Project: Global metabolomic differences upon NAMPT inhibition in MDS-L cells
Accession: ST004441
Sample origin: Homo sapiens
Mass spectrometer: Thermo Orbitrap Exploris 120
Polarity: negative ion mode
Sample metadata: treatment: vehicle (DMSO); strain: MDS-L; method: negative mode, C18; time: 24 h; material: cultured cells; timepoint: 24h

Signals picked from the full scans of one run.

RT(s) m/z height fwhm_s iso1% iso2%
227 373.010 7.3e4 2 - -
227 129.976 6.8e4 3 - -
227 358.995 6.3e4 1 - -
227 317.977 6.3e4 1 - -
227 157.012 5.0e4 2 - -
227 271.940 4.9e4 1 - -
227 202.987 4.9e4 3 - -
227 387.026 4.9e4 1 - -
228 125.899 4.1e5 3 - -
228 236.879 3.9e5 1 - -
228 238.877 3.9e5 1 - -
228 216.830 3.3e5 1 - -
228 103.957 2.5e5 2 - -
228 127.897 2.4e5 2 - -
228 156.991 2.4e5 2 - -
228 201.026 2.4e5 1 - -
228 217.003 2.2e5 1 - -
228 105.955 1.2e5 2 - -
228 217.960 1.1e5 1 - -
228 89.941 1.0e5 2 - -
228 119.947 1.0e5 4 - -
228 177.968 9.0e4 1 - -
228 220.960 8.2e4 1 - -
228 240.876 8.1e4 1 - -
228 91.939 6.1e4 2 - -
228 142.975 5.4e4 2 - -
228 218.958 5.4e4 1 - -
228 143.991 4.8e4 2 - -
228 347.003 4.8e4 1 - -
228 148.907 3.4e4 2 - -
228 272.883 2.6e5 1 27 -
228 436.343 2.2e5 2 31 -
228 203.869 1.1e5 2 - -
228 149.061 1.0e5 4 - -
228 146.908 9.2e4 2 - -
228 173.118 8.3e4 5 - -
228 227.129 7.8e4 5 - -
228 229.145 6.8e4 5 - -
228 433.344 6.1e4 2 - -
228 422.328 4.9e4 2 - -
228 183.103 4.1e4 2 - -
228 242.176 3.0e5 1 - -
228 277.874 2.8e5 1 - -
228 162.931 2.6e5 1 - -
228 118.927 1.9e5 4 - -
228 265.148 1.6e5 2 - -
228 185.118 1.6e5 1 - -
228 278.871 1.5e5 1 - -
228 243.160 1.2e5 1 - -
228 205.867 1.1e5 3 - -
228 297.153 9.1e4 2 - -
228 232.925 6.7e4 4 - -
228 187.134 6.6e4 2 - -
228 514.673 5.0e4 1 - -
228 122.025 4.7e4 4 - -
228 201.150 3.6e4 1 - -
228 88.040 2.9e4 5 - -
228 238.913 2.6e5 1 - -
228 311.169 2.6e5 2 17 -
228 135.895 1.6e5 1 - -
228 103.004 1.4e5 3 - -
228 178.945 1.3e5 1 - -
228 236.916 1.2e5 1 - -
228 122.970 1.1e5 1 - -
228 352.856 1.1e5 1 - -
228 240.908 1.0e5 1 - -
228 215.165 7.5e4 1 - -
228 199.134 7.3e4 1 - -
228 130.087 5.8e4 5 - -
228 271.191 5.6e4 1 - -
228 290.903 5.6e4 1 - -
228 237.916 5.6e4 2 - -
228 309.174 5.5e4 1 - -
228 158.993 4.0e4 2 - -
228 253.217 3.3e4 7 - -
229 213.150 3.0e5 1 - -
229 176.949 2.4e5 2 - -
229 96.976 2.0e5 2 - -
229 325.184 1.5e5 2 - -
229 156.997 1.2e5 2 - -
229 285.207 9.7e4 2 - -
229 174.954 7.9e4 3 - -
229 129.092 4.4e4 3 - -
229 205.072 4.0e4 4 - -
229 282.948 3.9e4 2 - -
229 254.927 3.1e4 1 - -
229 173.009 3.1e4 15 - -
229 177.949 3.0e4 1 - -
229 164.072 2.9e4 4 - -
229 199.061 2.8e4 5 - -
229 133.014 1.3e5 17 - -
229 313.238 8.8e4 1 - -
229 119.035 8.6e4 12 - -
229 227.165 6.9e4 2 - -
229 275.114 3.5e4 5 - -
229 116.934 3.0e5 4 - -
229 327.254 1.0e5 1 - -
229 143.108 8.6e4 2 - -
229 243.197 6.6e4 1 - -
229 204.904 4.7e4 3 - -
229 311.223 4.0e4 2 - -
229 283.192 3.6e4 1 - -
229 221.862 3.4e4 4 - -
229 136.991 3.2e4 7 - -
229 219.864 3.2e4 3 - -
229 389.292 3.0e4 5 - -
229 157.123 3.0e5 1 - -
229 132.929 2.3e5 5 - -
229 164.896 1.1e5 5 - -
229 241.181 7.2e4 1 - -
229 239.871 7.2e4 5 - -
229 241.075 5.7e4 8 - -
229 339.200 4.1e4 3 - -
229 286.974 3.7e4 8 - -
229 202.903 3.2e4 2 - -
229 198.905 3.1e4 2 - -
230 238.870 1.2e5 5 - -
230 237.871 1.2e5 4 - -
230 246.981 9.3e4 9 - -
230 242.873 7.0e4 6 - -
230 236.871 6.0e4 8 - -
230 346.056 5.9e4 4 - -
230 328.984 5.3e4 4 - -
230 882.777 3.5e4 2 - -
230 426.022 3.1e4 6 - -
230 240.871 1.8e5 7 - -
230 159.894 1.6e5 7 - -
230 255.197 1.2e5 1 - -
230 234.872 9.7e4 9 - -
230 146.926 8.8e4 3 - -
230 148.924 3.6e4 3 - -
230 66.018 3.2e4 6 - -
230 171.139 3.1e5 2 - -
230 302.917 3.0e4 8 - -
231 369.301 4.3e4 1 - -
231 271.228 1.4e5 3 17 -
231 268.942 3.2e4 10 - -
231 269.212 1.5e5 3 20 -
231 185.155 8.4e4 2 - -
231 156.001 3.3e4 10 - -
232 401.302 4.8e4 4 - -
232 258.913 4.5e4 15 - -
232 177.903 3.0e4 10 - -
232 178.973 2.2e5 12 - -
232 364.961 6.4e4 8 - -
232 446.964 3.1e4 5 - -
232 143.916 2.9e4 8 - -
232 282.958 1.3e5 11 - -
232 260.976 1.0e5 15 - -
232 378.242 4.3e4 2 - -
233 78.959 3.6e5 8 - -
233 298.932 9.2e4 15 - -
233 244.095 4.6e4 2 - -
233 320.914 5.0e4 10 - -
233 411.348 3.5e4 2 - -
233 380.935 3.3e4 9 - -
233 199.170 1.2e5 2 12 -
233 342.895 4.6e4 10 - -
233 339.003 4.4e4 15 - -
234 132.900 6.4e4 10 - -
234 164.957 3.1e4 40 - -
234 336.887 8.9e4 15 - -
234 358.869 5.8e4 12 - -
234 456.846 4.8e4 13 - -
234 299.259 2.8e4 8 - -
234 198.918 6.7e4 15 - -
234 176.895 6.7e4 14 - -
234 440.872 3.1e4 6 - -
234 270.889 2.8e4 12 - -
235 314.905 8.2e4 16 - -
235 114.936 3.0e5 6 - -
235 192.911 2.2e5 21 - -
235 260.892 4.2e4 14 - -
236 106.041 1.2e5 2 - -
236 88.988 8.4e4 18 - -
236 213.186 4.3e4 6 - -
236 350.860 4.2e4 11 - -
236 136.962 3.9e4 24 - -
236 340.872 2.8e4 23 - -
236 200.955 5.1e4 24 - -
236 216.928 1.5e5 17 - -
237 176.936 7.7e4 18 - -
237 196.904 6.6e4 9 - -
237 434.864 3.1e4 14 - -
238 174.947 1.6e5 23 - -
238 273.883 9.7e4 12 - -
238 161.100 6.8e4 14 - -
238 436.813 3.5e4 16 - -
238 338.836 4.6e4 18 - -
238 318.891 3.4e4 22 - -
238 78.959 3.0e5 6 - -
238 118.952 3.8e4 18 - -
238 236.887 1.0e5 22 - -
238 216.919 4.6e4 20 - -
238 274.887 4.4e4 18 - -
238 336.796 3.2e4 21 - -
238 478.828 2.9e4 13 - -
239 336.878 2.8e4 16 - -
240 316.854 8.8e4 18 - -
240 82.954 3.7e4 22 - -
